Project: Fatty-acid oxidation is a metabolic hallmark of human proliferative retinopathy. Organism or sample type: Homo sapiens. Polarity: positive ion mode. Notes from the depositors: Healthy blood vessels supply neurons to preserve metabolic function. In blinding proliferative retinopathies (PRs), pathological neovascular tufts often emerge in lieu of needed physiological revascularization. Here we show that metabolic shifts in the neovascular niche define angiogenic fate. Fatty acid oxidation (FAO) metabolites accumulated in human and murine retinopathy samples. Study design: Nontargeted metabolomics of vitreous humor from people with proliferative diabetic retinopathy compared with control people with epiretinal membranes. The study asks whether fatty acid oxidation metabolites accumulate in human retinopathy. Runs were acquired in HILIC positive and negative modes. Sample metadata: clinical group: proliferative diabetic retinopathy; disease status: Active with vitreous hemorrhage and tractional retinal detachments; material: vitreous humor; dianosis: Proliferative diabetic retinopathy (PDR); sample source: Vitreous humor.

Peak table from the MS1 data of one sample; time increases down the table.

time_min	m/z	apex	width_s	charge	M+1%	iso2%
1.52	123.079	3.0e5	3	-	-	-
1.56	796.739	2.7e5	6	-	-	-
1.56	97.197	1.3e5	4	-	-	-
1.57	792.707	2.9e5	5	1	47	-
1.58	794.723	3.5e5	5	1	63	-
1.58	369.337	1.9e5	4	1	33	-
1.58	782.723	2.6e5	5	1	50	13
1.58	768.707	2.4e5	5	1	50	-
1.58	780.707	1.9e5	5	1	55	-
1.58	766.692	1.7e5	6	1	76	-
1.58	740.676	1.5e5	5	1	49	-
1.58	754.692	1.3e5	5	1	62	-
1.58	684.613	1.2e5	4	1	57	-
1.59	383.330	2.0e5	10	1	31	-
1.59	797.742	1.5e5	6	-	-	-
1.59	257.226	1.4e5	5	-	-	-
1.60	690.618	5.7e5	5	1	47	12
1.60	367.336	4.8e5	5	1	32	13
1.60	161.132	4.1e5	10	1	15	-
1.60	666.618	3.6e5	5	1	53	-
1.60	603.534	2.6e5	7	1	36	-
1.60	714.617	2.3e5	6	1	53	-
1.60	656.582	2.0e5	5	1	46	-
1.60	575.503	1.7e5	8	-	-	-
1.60	219.210	1.6e5	6	-	-	-
1.60	549.487	1.3e5	10	-	-	-
1.60	600.519	1.3e5	7	-	-	-
1.60	688.602	1.2e5	5	1	63	-
1.61	776.232	4.9e5	4	1	64	46
1.61	698.593	4.8e5	5	1	52	11
1.61	712.608	3.7e5	5	1	43	-
1.61	758.221	3.6e5	5	1	60	44
1.61	726.624	2.7e5	5	-	-	-
1.61	577.519	2.7e5	7	1	43	-
1.61	601.519	2.5e5	7	1	40	-
1.61	243.211	2.4e5	6	1	22	-
1.61	628.551	1.7e5	5	1	49	-
1.61	624.236	1.5e5	5	1	56	47
1.61	724.608	1.4e5	5	1	47	-
1.61	710.592	1.2e5	7	-	-	-
